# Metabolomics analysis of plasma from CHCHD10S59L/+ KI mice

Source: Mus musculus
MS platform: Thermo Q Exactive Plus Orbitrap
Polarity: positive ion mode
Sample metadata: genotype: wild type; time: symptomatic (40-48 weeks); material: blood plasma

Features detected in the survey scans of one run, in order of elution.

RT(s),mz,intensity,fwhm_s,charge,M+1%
391,329.143,2.8e6,13,-,-
391,118.087,2.4e6,17,-,-
391,147.044,1.6e6,8,1,12
391,379.123,8.1e5,9,-,-
391,86.061,5.3e5,5,-,-
392,72.082,6.6e5,12,-,-
392,166.058,6.8e5,12,-,-
392,150.059,1.8e6,5,-,-
392,69.071,7.5e5,3,-,-
393,834.604,1.8e6,6,1,43
393,832.587,1.3e6,7,1,55
393,804.555,1.2e6,6,1,43
393,828.555,9.9e5,7,1,48
393,118.066,8.6e5,9,-,-
393,123.045,3.2e6,12,-,-
393,812.618,1.0e6,7,1,50
393,830.570,5.5e5,8,-,-
393,550.208,5.4e5,10,-,-
394,119.050,2.4e6,9,-,-
394,106.087,1.6e6,24,-,-
394,295.200,6.9e5,9,1,23
394,88.076,9.6e5,8,-,-
394,116.108,1.0e6,7,1,12
395,150.059,2.1e6,2,-,-
395,137.079,6.8e5,12,-,-
395,133.099,5.8e5,12,-,-
395,273.218,1.6e6,9,1,18
395,808.587,3.1e6,6,1,44
395,95.050,7.6e5,11,-,-
396,806.573,3.7e6,7,1,53
396,810.604,3.4e6,6,1,47
396,782.573,2.8e6,6,1,51
396,150.059,2.3e6,7,-,-
396,784.588,2.1e6,5,1,41
396,69.071,1.5e6,5,-,-
396,780.556,7.3e5,5,-,-
396,345.118,6.8e5,2,-,-
396,377.995,6.5e5,3,1,18
396,413.105,5.9e5,2,-,-
396,72.082,5.6e5,3,-,-
396,328.016,3.2e6,2,1,8
396,242.926,2.7e6,3,-,-
396,106.951,1.6e6,4,-,-
396,174.939,6.7e5,3,-,-
396,260.028,6.7e5,2,-,-
396,62.061,6.1e5,5,-,-
396,232.897,6.1e5,1,-,-
397,96.923,7.7e5,3,-,-
397,478.294,5.8e5,9,-,-
397,343.990,2.4e6,2,1,8
397,393.969,7.2e5,2,1,11
397,820.529,1.0e6,10,1,53
397,844.530,9.7e5,4,1,48
397,825.564,8.7e5,5,1,56
397,276.002,5.7e5,3,-,-
398,359.964,1.7e6,3,1,10
398,409.943,8.6e5,3,1,12
398,342.862,6.7e5,6,-,-
398,258.900,3.6e6,3,1,4
398,410.850,7.2e5,3,-,-
398,822.545,9.7e5,7,-,-
398,494.811,6.8e5,3,-,-
399,210.012,2.1e6,8,1,7
399,426.824,1.4e6,6,-,-
399,264.845,1.1e6,2,-,-
399,266.843,5.9e5,2,-,-
399,192.911,6.5e5,11,-,-
400,510.785,1.3e6,9,1,10
400,594.747,6.9e5,10,-,-
400,259.992,1.2e6,10,-,-
400,291.976,6.8e5,8,-,-
401,425.917,1.2e6,9,1,15
401,678.709,5.5e5,14,-,-
401,276.872,3.1e6,14,-,-
401,358.836,2.7e6,14,-,-
401,612.719,1.0e6,13,-,-
401,375.938,8.5e5,10,-,-
401,626.695,3.8e6,10,-,-
401,610.721,2.0e6,12,-,-
401,778.645,1.1e6,11,-,-
401,360.834,8.4e5,11,-,-
401,627.823,6.0e5,6,-,-
401,294.844,2.0e6,10,1,6
401,794.619,1.9e6,10,1,22
401,462.768,1.1e6,7,-,-
401,266.056,5.3e5,5,-,-
402,694.683,1.5e6,10,-,-
402,696.681,8.6e5,11,-,-
402,780.643,8.3e5,10,-,-
402,341.968,7.1e5,4,1,9
402,710.657,2.4e6,11,1,13
402,628.693,2.3e6,10,1,10
402,116.071,1.7e6,1,-,-
402,546.729,1.6e6,10,-,-
402,210.883,1.2e6,10,-,-
402,543.736,1.0e6,10,-,-
402,304.012,5.9e5,4,-,-
402,166.951,5.5e5,9,-,-
402,798.615,5.5e5,7,-,-
402,714.654,5.2e5,10,-,-
